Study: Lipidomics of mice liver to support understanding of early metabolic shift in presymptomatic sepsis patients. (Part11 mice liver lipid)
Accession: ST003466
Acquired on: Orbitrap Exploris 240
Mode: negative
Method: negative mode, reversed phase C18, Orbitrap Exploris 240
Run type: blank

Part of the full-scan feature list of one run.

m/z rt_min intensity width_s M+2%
556.874 17.30 4.4e4 70 -
391.031 17.30 3.6e4 41 -
449.855 17.30 3.3e4 22 -
779.761 17.30 2.8e4 11 -
702.810 17.31 3.5e4 12 -
342.883 17.31 3.0e4 5 -
634.822 17.31 2.7e4 10 -
394.175 17.32 2.8e4 24 -
478.390 17.32 2.8e4 11 -
585.271 17.32 2.7e4 13 -
312.875 17.32 2.5e4 7 -
692.849 17.33 3.6e4 11 -
762.771 17.33 3.5e4 37 -
870.804 17.33 3.3e4 12 -
244.888 17.33 2.8e4 24 -
507.294 17.33 2.7e4 9 -
679.819 17.34 3.4e4 28 -
519.839 17.34 2.6e4 4 -
830.757 17.34 2.6e4 7 -
326.866 17.34 2.5e4 6 -
657.829 17.35 5.2e4 5 -
221.842 17.35 3.4e4 62 -
867.808 17.35 3.3e4 11 -
492.898 17.35 3.3e4 29 -
298.156 17.36 3.3e4 6 -
902.761 17.36 2.9e4 13 -
537.858 17.36 2.8e4 23 -
396.146 17.36 2.7e4 12 -
628.796 17.38 3.6e4 16 -
696.783 17.38 3.2e4 14 -
664.827 17.38 2.8e4 7 -
770.865 17.38 2.8e4 5 -
400.926 17.38 2.5e4 9 -
802.817 17.39 4.6e4 31 -
795.801 17.39 3.7e4 8 -
934.782 17.39 3.1e4 20 -
928.769 17.40 3.0e4 5 -
611.861 17.40 3.0e4 18 -
727.814 17.40 2.4e4 11 -
768.781 17.41 3.2e4 6 -
702.810 17.41 3.1e4 4 -
729.178 17.41 3.1e4 4 -
394.853 17.41 2.5e4 17 -
710.824 17.42 4.4e4 22 -
908.776 17.42 4.0e4 28 -
620.844 17.42 3.7e4 30 -
418.916 17.42 2.7e4 15 -
516.826 17.42 2.5e4 10 -
583.888 17.44 3.8e4 47 -
655.815 17.44 3.4e4 9 -
295.955 17.44 3.2e4 21 -
569.846 17.44 3.2e4 15 -
924.755 17.44 2.6e4 14 -
561.840 17.45 3.4e4 11 -
543.874 17.45 3.4e4 16 -
342.883 17.45 2.6e4 6 -
848.812 17.45 2.5e4 11 -
597.135 17.45 2.5e4 5 -
639.856 17.46 4.6e4 10 -
282.941 17.46 3.9e4 7 -
381.958 17.46 3.5e4 14 -
575.863 17.46 3.0e4 12 -
475.175 17.46 2.8e4 45 -
560.885 17.46 2.6e4 7 -
747.807 17.47 3.0e4 8 -
239.067 17.47 2.7e4 27 -
250.965 17.47 2.6e4 25 -
651.106 17.47 2.6e4 5 -
296.951 17.47 2.6e4 16 -
390.880 17.47 2.5e4 4 -
679.819 17.50 4.5e4 35 -
364.938 17.50 3.8e4 38 -
593.122 17.50 3.6e4 93 -
665.843 17.50 3.2e4 12 -
699.808 17.50 2.9e4 9 -
379.931 17.51 4.9e4 60 -
842.788 17.51 3.2e4 13 -
757.835 17.51 2.9e4 12 -
605.845 17.51 2.8e4 26 -
861.789 17.52 3.2e4 10 -
274.960 17.52 2.6e4 20 -
298.156 17.53 2.8e4 14 -
387.876 17.53 2.5e4 4 -
673.836 17.54 3.5e4 5 -
717.783 17.54 2.9e4 7 -
688.831 17.54 2.8e4 5 -
271.921 17.54 2.7e4 24 -
342.969 17.55 3.2e4 13 -
207.837 17.55 3.0e4 37 -
215.868 17.56 4.8e4 15 -
229.921 17.56 4.6e4 4 -
809.850 17.56 4.2e4 12 -
239.950 17.56 3.7e4 13 -
492.109 17.56 2.9e4 19 -
790.775 17.56 2.8e4 5 -
803.831 17.57 3.2e4 15 -
452.884 17.58 2.8e4 16 -
705.822 17.58 2.7e4 5 -
355.158 17.58 2.5e4 9 -
218.874 17.58 2.4e4 11 -
844.800 17.59 5.4e4 18 -
789.790 17.59 3.9e4 31 -
344.998 17.59 2.5e4 5 -
830.756 17.61 3.5e4 5 -
924.751 17.61 3.3e4 8 -
307.922 17.61 2.8e4 29 -
206.942 17.61 2.6e4 18 -
303.939 17.61 2.5e4 9 -
696.783 17.62 4.3e4 5 -
834.772 17.62 3.7e4 49 -
860.777 17.62 3.5e4 23 -
519.839 17.62 3.0e4 13 -
876.822 17.62 2.7e4 10 -
585.271 17.62 2.7e4 16 -
218.934 17.62 2.4e4 12 -
494.836 17.63 4.6e4 20 -
856.766 17.63 4.2e4 81 -
520.872 17.63 3.4e4 9 -
778.812 17.63 3.4e4 61 -
424.911 17.63 3.0e4 20 -
643.850 17.64 4.4e4 38 -
451.852 17.64 3.6e4 6 -
784.829 17.64 3.5e4 13 -
815.793 17.64 3.0e4 12 -
711.837 17.64 2.8e4 11 -
227.497 17.64 2.5e4 13 -
743.139 17.65 3.3e4 7 -
394.853 17.66 2.9e4 22 -
565.281 17.66 2.5e4 16 -
495.849 17.66 2.5e4 5 -
793.802 17.67 4.1e4 24 -
271.007 17.67 3.6e4 39 -
757.836 17.68 3.4e4 3 -
760.836 17.68 3.0e4 5 -
665.844 17.68 3.0e4 9 -
494.106 17.68 2.6e4 16 -
349.912 17.69 2.5e4 12 -
747.806 17.70 3.5e4 14 -
381.958 17.70 3.0e4 28 -
768.782 17.70 2.6e4 12 -
702.877 17.72 4.2e4 86 -
1101.879 17.72 3.1e4 20 -
918.807 17.72 3.0e4 9 -
647.859 17.72 2.8e4 9 -
475.858 17.72 2.7e4 3 -
476.873 17.72 2.6e4 4 -
422.836 17.72 2.6e4 24 -
546.932 17.73 2.9e4 14 -
725.815 17.74 4.1e4 45 -
422.230 17.74 2.7e4 13 -
867.807 17.75 4.0e4 17 -
657.888 17.75 3.5e4 6 -
705.820 17.75 2.9e4 14 -
583.118 17.75 2.5e4 9 -
792.788 17.76 3.8e4 34 -
354.849 17.76 3.4e4 22 -
345.171 17.76 2.5e4 13 -
460.864 17.76 2.5e4 4 -
340.899 17.77 3.4e4 21 -
404.882 17.77 3.0e4 23 -
207.837 17.77 3.0e4 4 -
290.873 17.77 2.9e4 39 -
218.874 17.77 2.7e4 7 -
322.893 17.78 3.9e4 96 -
692.850 17.78 3.6e4 6 -
227.495 17.78 2.9e4 20 -
369.127 17.78 2.9e4 6 -
605.845 17.78 2.8e4 9 -
789.791 17.79 4.5e4 15 -
722.786 17.79 3.3e4 40 -
359.875 17.79 3.1e4 7 -
673.834 17.79 2.9e4 11 -
396.146 17.79 2.8e4 16 -
220.871 17.79 2.6e4 19 -
655.815 17.79 2.5e4 9 -
714.775 17.79 2.5e4 5 -
642.836 17.80 3.5e4 25 -
764.770 17.80 2.9e4 25 -
436.894 17.80 2.8e4 59 -
451.852 17.80 2.7e4 7 -
367.244 17.80 2.5e4 9 -
461.116 17.80 2.4e4 7 -
515.131 17.81 3.9e4 24 -
756.820 17.81 2.7e4 13 -
651.876 17.81 2.6e4 17 -
478.943 17.81 2.6e4 26 -
306.936 17.81 2.5e4 8 -
719.863 17.83 3.5e4 16 -
700.795 17.83 3.1e4 11 -
620.844 17.83 3.0e4 13 -
317.892 17.83 3.0e4 17 -
537.858 17.83 3.0e4 14 -
221.903 17.83 2.5e4 13 -
360.857 17.84 3.7e4 9 -
264.934 17.84 3.6e4 61 -
453.867 17.84 3.5e4 12 -
286.922 17.84 3.0e4 8 -
711.775 17.84 2.9e4 3 -
622.878 17.84 2.8e4 18 -
282.941 17.85 3.4e4 21 -
696.782 17.85 3.3e4 16 -
546.909 17.85 3.1e4 5 -
732.816 17.85 3.1e4 10 -
632.807 17.86 4.2e4 58 -
363.941 17.86 3.7e4 12 -
575.863 17.87 3.9e4 51 -
512.167 17.87 3.8e4 37 -
494.106 17.87 3.3e4 7 -
404.882 17.87 3.2e4 16 -
290.873 17.87 2.9e4 9 -
239.949 17.87 2.6e4 9 -
495.849 17.87 2.5e4 8 -
579.872 17.87 2.5e4 9 -
356.846 17.88 3.8e4 41 -
765.805 17.88 3.5e4 5 -
803.832 17.88 3.5e4 17 -
564.820 17.88 3.4e4 20 -
469.871 17.88 2.5e4 4 -
516.827 17.89 4.2e4 12 -
245.893 17.89 3.3e4 43 -
426.848 17.89 3.2e4 43 -
298.156 17.89 2.6e4 10 -
511.885 17.90 3.0e4 12 -
842.788 17.90 2.9e4 16 -
707.844 17.90 2.5e4 5 -
815.795 17.91 3.8e4 5 -
372.901 17.91 3.1e4 7 -
496.832 17.91 2.5e4 7 -
750.807 17.92 2.7e4 7 -
768.785 17.94 2.4e4 5 -
866.794 17.95 5.0e4 36 -
642.836 17.95 4.3e4 14 -
793.801 17.95 4.1e4 3 -
711.837 17.95 3.3e4 9 -
318.952 17.95 3.0e4 12 -
424.833 17.95 2.6e4 18 -
912.787 17.95 2.5e4 21 -
870.804 17.96 3.2e4 4 -
520.872 17.96 2.9e4 34 -
271.921 17.97 3.5e4 18 -
757.836 17.97 3.4e4 16 -
207.837 17.97 3.3e4 11 -
422.837 17.97 3.3e4 11 -
227.967 17.97 3.2e4 51 -
419.320 17.97 2.7e4 14 -
692.849 17.97 2.6e4 5 -
588.827 17.98 4.2e4 38 -
908.777 17.99 4.3e4 19 -
585.271 17.99 3.2e4 11 -
348.984 17.99 3.2e4 6 -
221.903 17.99 2.9e4 16 -
533.845 17.99 2.8e4 5 -
723.801 17.99 2.4e4 6 -
390.880 18.00 3.9e4 25 -
629.828 18.00 3.1e4 14 -
922.817 18.00 3.1e4 5 -
475.857 18.00 3.0e4 20 -
667.857 18.01 5.6e4 94 -
596.839 18.01 4.3e4 8 -
722.788 18.01 3.4e4 11 -
637.833 18.01 2.9e4 10 -
791.789 18.01 2.5e4 11 -
654.798 18.03 3.5e4 12 -
809.849 18.04 4.0e4 33 -
247.890 18.04 2.8e4 9 -
778.811 18.04 2.6e4 10 -
696.782 18.06 4.3e4 9 -
876.821 18.06 3.8e4 18 -
489.214 18.06 3.5e4 56 -
417.899 18.06 3.1e4 17 -
784.830 18.06 2.8e4 9 -
400.926 18.06 2.8e4 16 -
518.823 18.06 2.7e4 13 -
605.845 18.06 2.7e4 13 -
934.778 18.06 2.5e4 6 -
593.122 18.07 4.0e4 27 -
392.855 18.07 2.6e4 6 -
712.839 18.07 2.6e4 4 -
344.997 18.07 2.6e4 11 -
367.244 18.07 2.5e4 11 -
303.939 18.08 2.5e4 7 -
369.127 18.08 2.5e4 14 -
587.827 18.09 4.2e4 23 -
234.912 18.09 4.0e4 17 -
803.832 18.09 3.7e4 6 -
679.850 18.09 3.1e4 6 -
501.858 18.09 3.1e4 3 -
355.158 18.09 2.9e4 3 -
760.836 18.09 2.5e4 4 -
644.770 18.10 2.9e4 9 -
492.109 18.10 2.7e4 14 -
793.800 18.11 4.7e4 4 -
579.872 18.11 4.0e4 20 -
295.955 18.11 3.1e4 8 -
307.922 18.11 3.1e4 7 -
656.814 18.11 2.9e4 4 -
469.871 18.11 2.5e4 3 -
478.943 18.11 2.5e4 3 -
494.106 18.11 2.5e4 7 -
486.903 18.11 2.5e4 11 -
918.806 18.12 3.7e4 32 -
494.836 18.12 3.5e4 22 -
834.770 18.12 3.2e4 23 -
583.889 18.12 3.0e4 11 -
934.781 18.12 2.8e4 5 -
575.801 18.12 2.4e4 16 -
461.881 18.13 3.9e4 53 -
746.792 18.13 3.3e4 15 -
725.815 18.13 2.9e4 10 -
586.811 18.14 4.1e4 47 -
861.789 18.14 3.7e4 8 -
460.865 18.14 3.6e4 46 -
723.803 18.14 3.2e4 9 -
359.875 18.14 3.1e4 16 -
461.115 18.14 2.9e4 7 -
669.791 18.14 2.8e4 5 -
867.808 18.14 2.8e4 11 -
664.827 18.15 4.6e4 19 -
792.788 18.15 4.1e4 19 -
757.835 18.15 4.0e4 32 -
554.890 18.15 3.4e4 46 -
364.938 18.15 3.2e4 18 -
611.861 18.15 3.0e4 12 -
356.846 18.15 2.8e4 26 -
651.875 18.15 2.7e4 15 -
264.934 18.16 4.0e4 11 -
206.942 18.16 2.9e4 22 -
597.134 18.16 2.9e4 7 -
392.856 18.16 2.7e4 7 -
564.819 18.16 2.6e4 6 -
468.915 18.16 2.6e4 9 -
784.828 18.18 4.4e4 26 -
711.775 18.18 3.3e4 13 -
229.921 18.18 3.2e4 22 -
643.849 18.18 2.9e4 13 -
711.836 18.18 2.8e4 9 -
733.830 18.19 3.6e4 24 -
692.849 18.19 3.5e4 9 -
719.861 18.19 2.6e4 5 -
349.912 18.20 2.7e4 25 -
902.760 18.21 3.4e4 5 -
579.813 18.21 3.1e4 5 -
515.131 18.22 3.9e4 7 -
857.779 18.22 3.3e4 13 -
657.888 18.22 2.7e4 6 -
496.832 18.22 2.6e4 3 -
605.845 18.23 2.8e4 9 -
508.876 18.23 2.6e4 6 -
286.861 18.24 5.6e4 18 -
935.797 18.24 4.4e4 9 -
475.175 18.24 3.7e4 22 -
495.849 18.24 2.9e4 4 -
289.890 18.24 2.6e4 9 -
710.824 18.25 3.4e4 19 -
239.067 18.25 3.3e4 16 -
451.852 18.25 3.3e4 19 -
383.143 18.25 3.1e4 13 -
825.824 18.25 2.7e4 7 -
339.911 18.26 3.6e4 14 -
867.809 18.26 3.3e4 7 -
394.892 18.26 3.1e4 9 -
842.788 18.26 3.0e4 11 -
585.271 18.26 2.9e4 18 -
485.887 18.27 4.8e4 26 -
766.785 18.27 4.7e4 43 -
511.885 18.27 3.5e4 20 -
618.767 18.27 2.5e4 9 -
656.813 18.29 3.9e4 30 -
803.831 18.29 2.8e4 5 -
318.952 18.29 2.7e4 18 -
724.801 18.30 3.6e4 23 -
360.858 18.30 2.6e4 5 -
546.932 18.31 3.1e4 12 -
426.848 18.31 3.0e4 3 -
725.815 18.32 3.7e4 16 -
228.963 18.32 3.1e4 6 -
462.879 18.32 3.0e4 22 -
805.622 18.32 2.7e4 6 -
859.777 18.32 2.6e4 6 -
773.810 18.32 2.5e4 5 -
519.839 18.33 3.3e4 15 -
902.757 18.33 3.0e4 5 -
732.814 18.33 2.7e4 7 -
250.965 18.33 2.5e4 11 -
700.796 18.34 4.0e4 14 -
419.320 18.34 3.3e4 22 -
448.838 18.34 3.1e4 8 -
854.829 18.35 4.1e4 56 -
345.171 18.35 2.6e4 8 -
394.853 18.35 2.6e4 9 -
489.214 18.36 4.9e4 18 -
247.890 18.36 2.9e4 9 -
400.926 18.36 2.9e4 14 -
657.888 18.36 2.8e4 7 -
390.880 18.37 4.6e4 17 -
575.800 18.37 3.0e4 7 -
518.823 18.37 2.9e4 7 -
747.806 18.38 4.2e4 11 -
631.823 18.38 3.5e4 4 -
424.833 18.38 3.1e4 13 -
